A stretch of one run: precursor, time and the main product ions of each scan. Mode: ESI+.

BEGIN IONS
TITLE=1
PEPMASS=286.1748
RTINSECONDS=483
105.9412 41
146.0565 53
159.0603 40
159.1385 37
160.1290 36
163.1495 40
165.0458 36
177.0669 37
179.0609 42
186.0514 100
188.0715 56
189.0779 49
204.0955 39
237.9286 37
242.1412 60
258.1507 44
261.2421 41
284.2932 61
END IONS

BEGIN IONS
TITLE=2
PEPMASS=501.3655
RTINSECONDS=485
139.0712 78
167.0045 74
172.0745 79
176.0278 71
242.9544 72
313.2338 71
323.7013 81
331.0672 67
340.2204 72
348.1977 84
350.2204 95
354.2573 84
366.0991 64
437.8549 71
438.9923 100
443.3932 76
499.2545 72
499.4575 69
END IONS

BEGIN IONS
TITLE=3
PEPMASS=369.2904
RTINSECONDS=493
99.9001 62
105.9452 62
107.0500 85
145.0232 77
147.1227 82
215.1716 80
259.1701 62
270.1494 70
301.1472 68
309.2043 62
313.2375 90
334.1409 68
339.1864 73
345.1858 67
347.7005 85
362.8134 100
367.2880 85
367.3681 83
END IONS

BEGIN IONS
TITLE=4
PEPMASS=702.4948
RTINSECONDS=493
92.0824 9
164.0045 7
172.0955 8
184.0735 10
283.2285 7
315.2232 9
334.0391 9
344.1293 7
391.1590 12
433.8838 8
553.2676 20
561.4843 55
562.4931 10
563.4997 18
569.8154 7
659.2864 100
660.2870 36
661.2908 15
END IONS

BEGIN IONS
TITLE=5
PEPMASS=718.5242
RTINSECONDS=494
109.0999 5
111.1147 3
217.1112 3
239.2384 3
265.2536 6
282.2786 6
308.2964 6
339.2892 4
469.1386 3
575.5084 3
577.5169 100
577.5976 3
578.5204 31
579.5256 11
581.5294 3
664.8790 3
714.4850 4
715.5140 5
END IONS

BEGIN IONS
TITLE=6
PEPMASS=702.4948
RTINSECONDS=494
76.9568 8
137.1399 7
173.0758 9
191.1384 6
218.9416 8
219.2096 7
247.2096 6
309.2779 6
553.2727 7
554.2581 7
561.4857 48
562.4899 31
659.2844 100
660.2898 55
661.2889 12
677.2983 8
684.2892 8
700.2938 7
END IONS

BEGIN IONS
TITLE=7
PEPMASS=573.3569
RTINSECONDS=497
219.1748 13
266.1563 14
269.1756 13
298.3112 13
300.0848 27
302.0975 19
313.0931 15
314.1062 15
412.2043 18
535.3270 36
536.3303 26
537.3507 37
553.3375 36
554.3447 28
555.3536 59
556.3577 26
570.2339 36
571.3504 100
END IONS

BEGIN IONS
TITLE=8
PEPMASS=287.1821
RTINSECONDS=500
120.0461 5
128.9858 4
129.9798 4
159.0437 5
160.0586 4
164.0632 4
166.0573 5
175.0667 7
184.8880 5
186.0544 8
187.0615 4
189.0807 5
199.0980 6
200.0734 4
229.1263 4
236.1304 5
285.2881 6
287.1860 100
END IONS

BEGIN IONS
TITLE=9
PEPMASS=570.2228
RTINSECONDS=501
259.1734 15
300.0897 21
301.0961 21
313.0976 47
317.0843 17
327.1151 17
341.1253 25
351.1100 15
353.1225 16
410.1960 18
411.2047 36
414.2200 23
535.3320 35
537.3477 65
538.3508 28
553.3464 26
555.3551 100
556.3588 15
END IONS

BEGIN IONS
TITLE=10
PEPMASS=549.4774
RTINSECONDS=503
119.0839 71
133.0627 44
135.1225 42
216.9208 56
259.9686 50
264.1430 42
313.2026 71
350.8319 44
378.7554 52
397.1981 51
411.1767 43
412.1934 51
420.2006 51
478.1633 49
515.3872 43
531.2773 100
547.3584 44
547.3991 43
END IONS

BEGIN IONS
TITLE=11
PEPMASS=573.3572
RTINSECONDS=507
300.0877 23
301.0980 16
313.0963 14
314.1036 14
355.1452 18
409.2277 15
411.2018 13
425.2163 19
427.1947 14
429.2206 13
535.3311 36
536.3296 20
537.3463 76
538.3494 23
553.3423 19
555.3589 100
556.3613 46
571.3546 32
END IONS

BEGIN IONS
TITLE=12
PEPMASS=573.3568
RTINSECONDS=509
300.0907 34
301.0936 37
313.1008 41
314.1003 18
315.1166 21
327.1099 18
341.1367 20
383.1736 16
411.2005 32
413.2209 18
453.2489 31
535.3301 37
536.3381 32
537.3455 56
538.3467 33
555.3563 100
556.3589 23
571.3508 17
END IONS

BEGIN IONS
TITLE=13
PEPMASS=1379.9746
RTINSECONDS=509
405.6934 9
405.9980 8
441.2553 8
481.1613 10
523.4690 24
524.4782 10
549.4848 100
550.4910 38
551.4876 12
577.5185 20
643.4244 12
659.2832 11
687.4651 9
690.5127 10
691.5154 14
692.5065 8
712.4906 12
713.4907 14
END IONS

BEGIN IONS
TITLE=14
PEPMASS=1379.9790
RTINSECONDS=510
280.2629 7
390.2255 6
436.2704 7
438.1801 6
454.2926 8
492.5847 7
508.8264 6
523.4687 9
524.4792 9
549.1401 7
549.4860 100
550.4889 27
577.5234 7
686.4649 11
690.5019 26
691.4993 7
712.4792 8
713.4868 11
END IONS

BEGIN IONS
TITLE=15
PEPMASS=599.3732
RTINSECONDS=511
300.0880 24
313.0961 21
314.1031 18
327.1151 12
328.1164 12
339.1130 14
435.2156 13
439.2472 13
561.3306 14
563.3543 18
563.3982 28
579.3534 33
581.3724 32
582.3751 16
596.3517 18
596.3851 18
597.3653 85
599.3798 100
END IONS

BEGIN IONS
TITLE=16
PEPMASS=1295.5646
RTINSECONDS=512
457.1789 10
475.4000 11
524.4701 17
553.2758 10
556.3596 10
637.3049 12
659.2863 100
660.2929 23
661.2721 9
661.3153 16
663.3870 21
663.8688 10
665.4967 12
709.4376 9
815.2107 11
994.2068 9
1015.2910 11
1295.5729 15
END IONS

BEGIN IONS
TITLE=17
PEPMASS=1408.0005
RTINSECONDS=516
462.2945 11
549.3750 10
549.4861 100
550.4889 47
551.4919 12
575.5029 72
576.5042 28
577.5151 40
578.5192 26
690.5105 20
691.5239 11
712.4806 14
713.4929 37
716.5158 11
717.5145 10
718.5409 12
1404.9875 11
1406.0081 16
END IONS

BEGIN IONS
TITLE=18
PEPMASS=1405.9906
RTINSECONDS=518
549.4882 94
550.4866 24
551.4910 22
575.5013 100
576.5032 44
577.5104 50
578.5203 15
669.4585 7
690.5095 19
691.5144 21
712.4860 39
713.3437 7
713.4901 14
713.5540 12
714.4932 15
716.5160 15
1403.0128 8
1406.0035 12
END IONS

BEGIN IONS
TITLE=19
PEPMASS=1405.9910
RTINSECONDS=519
280.2643 8
313.2728 10
549.4873 95
550.4884 35
551.4933 13
575.4999 100
576.5069 52
577.5156 41
578.5197 14
651.3116 7
691.5025 11
712.4904 25
713.4887 13
714.5040 8
716.5181 18
717.5163 9
718.5276 11
1402.9705 8
END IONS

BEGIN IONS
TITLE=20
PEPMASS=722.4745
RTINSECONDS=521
109.1021 14
149.1329 14
239.2290 13
266.1844 11
339.2918 11
405.1730 10
443.2461 19
483.3466 9
550.4998 11
575.4960 18
576.5018 14
577.5135 90
578.5198 100
579.5314 24
580.5317 12
718.5331 33
719.5317 31
720.5399 13
END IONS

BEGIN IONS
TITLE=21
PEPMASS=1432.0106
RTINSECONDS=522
164.0048 14
571.4623 11
575.5029 100
575.5765 9
576.5057 53
577.5178 30
578.5161 22
579.5257 16
695.4517 11
712.4849 34
713.4818 14
716.5302 31
738.5001 29
739.5203 14
740.5136 10
761.4642 10
1428.0310 9
1430.0104 9
END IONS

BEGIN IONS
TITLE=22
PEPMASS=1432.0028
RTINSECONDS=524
280.2647 4
308.2942 4
450.9012 4
575.3500 4
575.5020 100
576.5082 42
577.5172 23
712.4843 10
713.4916 4
716.5230 17
717.5182 8
718.5351 6
738.5010 11
739.5240 6
740.5212 5
742.5052 5
1430.0028 7
1432.0225 16
END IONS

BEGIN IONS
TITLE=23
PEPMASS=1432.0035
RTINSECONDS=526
164.0116 6
237.2212 4
480.3068 5
549.4888 4
575.5034 100
576.5050 60
577.5128 29
578.5164 5
669.4415 5
712.4813 5
716.5244 12
717.5272 12
718.5274 6
720.5408 5
738.4974 9
739.4961 9
740.5166 9
1432.0240 13
END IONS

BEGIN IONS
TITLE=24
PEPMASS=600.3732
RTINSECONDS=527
184.0760 36
242.1562 43
266.1561 41
300.0921 37
301.0989 59
313.0974 50
317.0858 34
327.1107 32
329.1253 30
350.1628 28
437.2251 42
439.2323 54
440.2378 29
459.1485 29
494.2851 44
563.3599 97
581.3693 100
582.3674 32
END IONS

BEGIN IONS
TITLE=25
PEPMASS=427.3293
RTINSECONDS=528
127.8610 82
136.9238 68
239.0543 81
240.0213 81
283.2600 75
285.0713 98
287.7146 100
288.1906 70
311.2927 74
315.1576 93
332.2103 81
361.1986 81
374.2166 72
377.1631 84
383.6946 75
424.3523 91
425.1191 96
425.2455 74
END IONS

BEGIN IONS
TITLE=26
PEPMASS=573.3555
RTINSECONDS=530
270.1971 26
300.0872 36
302.0884 31
313.0970 34
317.0953 36
339.1108 31
341.1231 44
354.1016 24
355.1454 31
411.2033 24
412.2067 36
412.7305 26
521.3414 30
529.1530 24
537.3449 74
538.3547 35
555.3593 100
556.3643 44
END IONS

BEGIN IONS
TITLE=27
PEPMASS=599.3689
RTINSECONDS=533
300.0917 19
301.1009 28
313.0966 54
327.1119 21
329.0866 20
341.1284 19
355.1433 21
381.1627 19
411.2038 23
439.2386 17
465.2482 22
563.3621 35
564.3673 20
581.3741 100
582.3852 36
596.3911 24
597.3224 21
597.3883 17
END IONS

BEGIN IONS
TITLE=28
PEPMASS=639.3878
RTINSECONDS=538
124.1122 49
154.9387 49
173.0827 52
221.1811 51
267.1095 50
282.1442 68
301.0778 68
357.0942 55
363.2911 49
365.7224 67
400.1337 59
461.1606 54
503.4106 82
533.3158 49
536.3021 59
636.4591 95
637.0013 51
637.3599 100
END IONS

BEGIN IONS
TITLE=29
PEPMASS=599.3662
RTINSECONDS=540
112.9927 13
300.0891 15
313.0950 41
339.1178 15
340.2283 14
341.1299 40
395.1780 13
410.2031 14
411.2058 16
439.2423 28
440.2459 16
457.2422 15
465.2626 12
563.3652 34
564.3623 20
565.3661 13
581.3748 100
582.3763 34
END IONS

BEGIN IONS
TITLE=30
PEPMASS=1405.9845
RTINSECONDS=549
311.2580 7
396.4796 7
441.9738 6
462.2961 9
521.6255 8
549.4863 96
550.4930 39
551.4954 25
553.5029 9
575.5015 100
576.4224 10
576.5042 42
577.5141 19
578.5102 6
690.5001 15
691.4987 6
716.5089 20
717.5248 8
END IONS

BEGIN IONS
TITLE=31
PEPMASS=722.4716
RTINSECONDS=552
94.0759 8
207.1762 7
282.2796 14
308.2953 11
311.2505 7
313.2707 9
340.2899 12
345.9178 7
363.2491 11
419.3644 7
575.5065 10
576.5067 34
577.5122 100
578.5176 66
579.5240 20
718.5349 39
719.5439 21
720.5398 11
END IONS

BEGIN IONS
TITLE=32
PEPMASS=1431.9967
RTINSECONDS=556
280.2641 6
327.9530 3
334.9625 3
480.2989 3
549.4967 2
575.3776 2
575.5027 100
576.5059 48
577.5126 18
578.5249 6
579.5123 3
712.4881 4
716.5178 27
717.5186 8
718.5227 3
738.5001 4
760.4890 3
1427.9983 2
END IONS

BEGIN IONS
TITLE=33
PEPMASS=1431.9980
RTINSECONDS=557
265.2652 3
280.2649 4
443.5105 2
575.4341 3
575.5032 100
576.5055 41
577.5139 14
579.5299 5
712.4825 4
713.4811 2
716.5182 14
716.6259 2
717.5276 7
718.5304 4
738.5031 4
739.5458 3
1231.2839 2
1428.9929 4
END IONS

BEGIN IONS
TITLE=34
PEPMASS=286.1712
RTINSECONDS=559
118.0673 30
120.0975 29
122.0658 31
147.0735 47
159.1376 27
160.0753 29
174.0317 27
175.0623 100
176.0640 30
186.0520 43
188.0689 33
202.0872 68
204.0948 38
216.1118 31
226.8063 38
261.8866 32
263.2569 31
268.2749 35
END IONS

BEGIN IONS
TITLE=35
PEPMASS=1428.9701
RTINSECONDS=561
232.8086 3
308.3018 3
311.2560 3
451.0687 2
480.3178 3
573.0649 2
575.5027 100
576.1760 2
576.5070 37
577.5137 12
578.5226 3
712.4836 6
716.5271 18
717.5266 9
718.5323 3
738.4977 5
739.5005 2
740.5138 3
END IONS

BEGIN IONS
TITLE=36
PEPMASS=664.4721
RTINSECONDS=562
99.1269 9
123.1197 9
158.9592 8
205.0962 10
212.2153 10
255.2949 11
282.2769 12
295.1818 10
311.2979 9
313.9625 11
523.1125 11
523.4708 100
524.2599 11
524.4833 15
525.4755 12
595.2329 9
661.3550 9
662.4645 22
END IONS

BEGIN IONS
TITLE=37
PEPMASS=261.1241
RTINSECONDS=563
113.9120 52
115.9599 33
128.0282 34
131.0036 42
146.0618 38
147.0674 83
175.0623 74
180.0996 37
188.0676 100
208.1422 48
212.2344 32
219.0875 33
222.2354 40
229.1462 33
230.8300 38
259.0772 56
259.1150 40
259.1605 31
END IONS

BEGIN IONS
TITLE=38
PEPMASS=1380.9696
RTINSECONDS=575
280.2588 9
319.7395 8
462.2983 8
489.2300 10
523.4771 12
547.7298 8
549.4874 100
550.4895 37
551.4948 12
589.4649 9
690.5020 11
716.5659 10
734.4786 8
760.4913 9
761.7119 8
877.7238 9
882.7409 8
1376.6848 8
END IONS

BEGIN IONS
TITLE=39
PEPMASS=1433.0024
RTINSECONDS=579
311.2573 4
325.3497 4
549.4791 4
575.5039 100
576.5060 26
577.5141 8
577.6203 4
578.5204 5
670.4548 4
696.4637 4
712.4999 9
713.4984 7
716.5197 20
717.5312 7
718.3484 4
718.5266 5
738.5078 9
739.5105 4
END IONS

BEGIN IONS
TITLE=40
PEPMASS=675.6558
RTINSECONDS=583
109.1021 9
121.1002 10
164.1205 10
173.0824 16
182.0622 10
278.2932 9
291.2329 9
321.3186 9
338.3425 100
339.3423 27
340.3738 10
341.1966 9
362.7558 8
392.2593 8
404.9433 9
535.4857 9
663.4124 9
673.3626 10
END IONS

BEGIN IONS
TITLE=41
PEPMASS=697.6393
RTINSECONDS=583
134.9986 5
231.1414 5
268.7536 6
271.3368 5
281.1390 5
338.3505 5
339.2148 5
356.1353 5
359.2474 5
360.3236 100
360.6631 5
361.2453 5
361.3246 37
362.3264 11
362.3845 5
386.2374 5
629.3297 5
694.5552 5
END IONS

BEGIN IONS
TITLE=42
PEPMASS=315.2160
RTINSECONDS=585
95.9864 95
160.0825 77
182.0676 91
202.9986 67
209.1855 74
216.1201 79
222.0870 95
234.2008 70
248.1290 70
249.0607 90
257.1836 96
268.2678 72
293.1845 91
296.3308 96
297.3359 90
313.1995 90
313.2396 100
313.3633 70
END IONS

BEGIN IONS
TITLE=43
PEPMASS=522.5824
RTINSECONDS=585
186.1279 52
205.1218 47
215.8803 37
270.3216 66
284.0284 40
323.2388 46
345.2441 45
360.3193 42
361.3360 44
371.2368 38
377.7344 87
378.2413 39
378.7393 100
475.2074 51
485.7892 46
487.8131 56
504.2893 41
506.3109 47
END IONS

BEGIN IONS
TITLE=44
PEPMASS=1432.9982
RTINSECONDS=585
147.0780 4
164.0058 5
265.2520 5
311.2567 5
338.9583 5
501.4648 5
550.4690 5
575.4998 100
576.5031 32
577.5109 17
578.5171 8
600.5163 5
712.4888 5
716.5220 24
717.5295 6
739.5153 6
851.7258 5
1102.1652 5
END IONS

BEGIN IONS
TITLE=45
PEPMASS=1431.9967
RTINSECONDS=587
177.1611 6
280.2663 5
575.5009 100
575.7109 5
576.5044 34
577.5106 21
578.5222 10
600.2827 7
669.4586 6
712.4886 10
712.5364 6
713.4907 6
716.5256 14
717.5317 9
718.5236 7
738.4999 8
740.1848 5
1432.0142 7
END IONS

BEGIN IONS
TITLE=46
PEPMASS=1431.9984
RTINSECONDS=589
164.0108 6
280.2663 6
308.3045 6
526.7224 6
575.5035 100
576.5052 50
576.8899 6
577.5090 16
578.5282 7
669.4421 8
716.5190 18
718.5568 10
719.5262 6
738.4911 6
740.5193 6
760.4693 6
762.5229 7
914.9507 8
END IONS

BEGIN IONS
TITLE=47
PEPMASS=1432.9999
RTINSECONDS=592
184.0760 9
270.9796 10
280.2617 7
311.2781 8
480.2924 7
549.3974 9
575.5032 100
576.5065 28
577.5102 20
669.4273 8
704.4752 9
715.7850 9
716.5222 23
718.5426 10
739.5145 7
792.4601 7
802.4561 9
1409.2389 8
END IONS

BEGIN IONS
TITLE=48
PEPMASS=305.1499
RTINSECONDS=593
103.8917 91
113.0260 56
113.0578 52
134.0224 59
149.1290 67
201.0782 58
267.9973 52
277.0531 100
289.1618 54
289.8457 67
303.1093 55
303.1606 51
303.2076 62
END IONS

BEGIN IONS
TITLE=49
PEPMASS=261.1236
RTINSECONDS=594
70.0087 31
127.0484 32
134.8946 30
147.0659 37
175.0646 100
187.0711 28
189.0794 31
197.0246 42
204.7686 46
208.1393 40
216.0996 30
217.2008 36
221.0533 34
227.1895 30
250.1264 31
259.0753 83
259.1270 32
259.1946 30
END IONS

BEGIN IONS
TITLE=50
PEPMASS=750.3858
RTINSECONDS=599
171.0100 16
189.0180 18
201.0753 7
226.9586 7
301.1429 15
360.3215 12
413.2666 100
414.2651 25
415.2668 10
597.5892 9
695.3589 10
709.3800 95
710.3765 64
711.3797 68
712.3775 19
716.5300 8
746.5365 8
750.3967 9
END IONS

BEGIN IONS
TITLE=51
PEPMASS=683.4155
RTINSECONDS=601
174.8038 80
283.2639 100
284.2698 100
287.1555 89
311.2464 87
315.1056 80
354.8859 93
413.1849 83
441.1707 83
465.1983 83
481.8633 81
508.9294 98
523.4808 89
591.7764 80
663.4583 81
667.6161 81
680.2974 83
680.5543 94
END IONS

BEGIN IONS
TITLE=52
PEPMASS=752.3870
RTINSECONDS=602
269.9586 7
301.1427 13
352.2968 7
413.2681 74
414.2682 31
415.2710 11
448.1988 7
457.1953 7
577.1101 8
693.3547 12
709.3790 100
710.3823 46
711.3807 42
712.3943 19
713.3892 9
749.5522 7
750.0122 7
750.3962 13
END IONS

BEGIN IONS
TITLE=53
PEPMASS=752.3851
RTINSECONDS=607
155.9310 8
189.0153 7
199.0969 6
413.2710 38
414.2652 11
463.9293 6
498.8886 6
544.1633 7
653.3185 8
694.3755 10
695.3462 11
709.3799 100
710.3837 45
711.3777 60
712.3798 20
713.3868 13
739.5461 6
749.5228 9
END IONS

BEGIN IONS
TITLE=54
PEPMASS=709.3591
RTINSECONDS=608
120.9657 40
135.1536 26
163.1534 24
164.0090 97
219.1259 27
221.2222 29
360.3308 23
384.1406 23
397.9628 29
430.9168 23
549.4303 27
549.4847 100
550.4907 28
568.0833 26
571.4650 77
572.4684 33
695.3423 27
707.5020 32
END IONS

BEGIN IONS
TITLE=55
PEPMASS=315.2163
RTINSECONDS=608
146.0638 53
148.9759 62
176.0636 89
178.9292 67
181.1960 53
186.0534 57
188.0685 62
199.0939 60
204.9053 68
212.1457 57
235.0023 71
246.9519 56
248.8975 51
250.9106 62
271.1270 65
292.7016 57
313.2100 100
313.3552 58
END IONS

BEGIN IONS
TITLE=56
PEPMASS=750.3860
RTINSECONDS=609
267.9648 5
393.2924 6
394.2954 5
408.2734 5
413.2643 10
578.5164 7
638.3214 6
654.3160 5
655.3306 8
683.4399 6
693.3527 12
695.3465 6
709.3796 100
710.3868 53
711.3804 37
712.3790 21
713.3934 7
746.5599 6
END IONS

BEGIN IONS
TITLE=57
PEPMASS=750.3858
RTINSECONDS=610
215.1266 5
248.2104 5
331.1387 5
413.2623 13
458.1824 5
479.4770 5
653.3340 7
693.3483 10
709.3788 100
710.3860 47
711.1608 8
711.3781 45
712.3821 15
713.3792 6
722.9465 5
731.0045 5
747.5095 6
748.5648 12
END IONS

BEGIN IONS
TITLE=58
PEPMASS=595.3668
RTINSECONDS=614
136.0061 77
183.2076 65
201.0414 66
210.1160 89
279.0271 74
288.9317 65
312.1913 62
319.9417 69
336.2563 64
343.9991 65
413.1995 66
442.2201 69
482.8420 64
508.2108 62
575.8773 61
591.2390 61
593.3666 68
593.5103 100
END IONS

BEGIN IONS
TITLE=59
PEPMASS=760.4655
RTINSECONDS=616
167.9793 100
184.0729 78
185.9895 65
299.1926 34
326.9053 26
327.2280 83
413.2062 30
441.2330 75
478.1956 36
478.2369 76
480.2749 27
600.6285 29
604.3208 26
717.4456 43
756.4623 30
757.4692 35
758.2252 26
758.5633 54
END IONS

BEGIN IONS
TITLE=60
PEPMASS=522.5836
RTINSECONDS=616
118.9269 63
133.0843 71
162.9399 63
163.1482 66
221.2694 61
240.2380 100
270.1908 57
270.3137 95
377.7404 62
378.2355 62
407.8956 63
437.2177 57
450.1472 66
475.2169 66
503.2755 65
519.3192 76
519.3555 68
520.3160 86
END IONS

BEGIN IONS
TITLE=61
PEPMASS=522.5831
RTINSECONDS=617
173.0799 64
174.0840 58
183.0867 57
235.9858 64
249.0736 59
258.2444 52
270.2778 56
281.0487 56
283.2603 100
286.1823 56
378.7391 53
378.9483 55
442.1749 53
442.3577 74
486.1275 53
491.7548 56
498.5023 58
506.5309 53
END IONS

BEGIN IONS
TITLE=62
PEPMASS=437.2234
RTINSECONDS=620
95.0842 74
123.0990 94
123.8795 75
149.0300 92
150.0248 77
177.1110 75
220.9355 94
229.8792 100
233.0061 96
285.1131 89
355.3029 87
377.1188 85
387.8393 94
407.4706 89
417.2363 91
419.2220 77
428.3687 75
435.2061 85
END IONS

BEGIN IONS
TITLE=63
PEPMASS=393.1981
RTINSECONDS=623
129.9876 60
150.0252 100
164.0033 71
176.9756 61
197.9809 74
224.0484 81
239.2336 54
243.1209 68
267.2000 68
322.9098 64
332.2332 64
332.9771 72
345.2219 60
347.0914 62
351.2668 68
362.1951 60
380.7550 64
391.2393 60
END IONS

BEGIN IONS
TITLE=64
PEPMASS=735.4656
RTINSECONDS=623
120.9660 30
146.9839 6
149.1290 6
164.0074 100
184.0701 21
413.2034 16
442.2372 8
575.4997 56
576.5069 12
577.5186 8
597.4841 69
598.4903 24
615.4978 11
695.4634 26
696.4551 13
732.5497 7
733.4233 8
733.5283 9
END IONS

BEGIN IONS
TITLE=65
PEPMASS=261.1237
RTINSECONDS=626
61.9491 27
107.9753 27
120.0080 39
136.0296 28
159.0597 30
175.0661 100
176.0655 65
183.0976 27
188.0800 37
203.0726 36
224.9849 30
228.1296 31
234.1189 37
238.9109 30
241.1181 35
243.0251 32
259.0818 53
259.1125 68
END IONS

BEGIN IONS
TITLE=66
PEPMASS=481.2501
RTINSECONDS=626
158.9644 23
184.0276 25
221.0833 25
259.1021 25
317.0872 24
349.1189 28
349.2751 27
419.2788 25
431.7933 27
439.2010 34
441.2925 100
442.2922 51
445.2599 26
445.3103 28
449.9494 28
479.2775 23
479.4240 27
479.7132 30
END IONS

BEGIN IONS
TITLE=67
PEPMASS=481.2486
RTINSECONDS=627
153.0816 47
269.9982 49
283.1843 43
292.1576 51
298.0194 40
330.7012 51
367.1923 41
390.0128 49
409.3440 44
410.2100 42
410.7502 53
411.2065 45
411.7267 41
413.8895 43
477.2191 79
478.3021 42
479.2312 53
479.3963 100
END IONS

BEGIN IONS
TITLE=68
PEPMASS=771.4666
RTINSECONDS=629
108.0683 72
129.9900 68
226.9560 68
233.1943 66
242.9302 78
283.9684 63
335.0340 68
363.9093 82
430.9198 72
438.2841 68
467.4463 70
577.5031 61
631.8388 73
704.8827 69
732.3836 89
767.5218 72
768.6633 61
769.5443 100
END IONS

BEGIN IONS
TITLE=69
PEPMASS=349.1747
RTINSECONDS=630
129.9901 51
135.0104 51
140.1080 55
156.9787 48
160.1306 39
192.7942 60
275.1690 51
280.1289 48
285.1667 61
291.0432 73
310.1807 48
319.9922 62
347.1253 50
347.1604 49
347.2514 62
347.2967 100
END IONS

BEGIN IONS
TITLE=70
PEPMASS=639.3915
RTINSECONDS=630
155.0600 65
173.0826 61
184.8924 70
230.1174 65
231.0934 73
249.1491 75
265.9626 58
311.2961 76
412.8500 65
430.9214 57
478.3414 56
493.0664 75
495.4472 100
496.4330 57
542.2996 56
636.3616 81
637.3745 77
637.4493 58
END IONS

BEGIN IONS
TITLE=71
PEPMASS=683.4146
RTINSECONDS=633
107.0508 41
169.1986 45
230.1531 55
240.0990 45
244.1642 42
274.9769 42
311.3059 41
317.2176 43
499.3591 43
521.5248 46
538.4849 43
540.4973 44
543.8702 43
599.4241 40
614.3448 52
679.4565 64
680.3904 40
681.4119 100
END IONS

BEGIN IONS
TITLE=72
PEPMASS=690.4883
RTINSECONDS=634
121.1007 4
239.2356 5
270.9814 4
271.0740 4
280.2597 4
430.9020 4
501.2102 3
547.4679 13
548.4737 19
549.4859 100
549.5706 4
550.4871 30
551.4963 19
552.5035 3
653.3143 5
687.4410 5
688.4116 3
688.4843 8
END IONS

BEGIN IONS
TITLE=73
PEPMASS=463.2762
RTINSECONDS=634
77.9010 63
112.8969 65
133.0864 75
153.0567 92
176.0660 76
191.0790 63
210.1216 90
243.1329 83
247.1955 66
264.9309 75
275.1616 77
292.7660 68
392.1642 76
419.7300 66
447.3814 62
451.2321 69
452.2809 76
461.2678 100
END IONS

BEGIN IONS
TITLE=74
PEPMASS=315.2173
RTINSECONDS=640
82.1044 42
94.0314 32
106.0854 43
107.8655 32
108.9469 35
132.9947 37
133.9832 43
156.0971 33
202.0810 32
225.1158 36
250.7592 30
257.1828 37
289.9066 33
303.3531 43
312.9864 38
313.2095 100
313.3631 32
END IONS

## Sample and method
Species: Pseudomonas
Instrument: maXis
Preparation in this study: Bacterial cultures extracted with ethyl acetate or methanol; LC-MS on a maXis qTOF.
Sample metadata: extract: ethyl acetate
Study: Pseudomonas Isolates HumanLung CF
Repository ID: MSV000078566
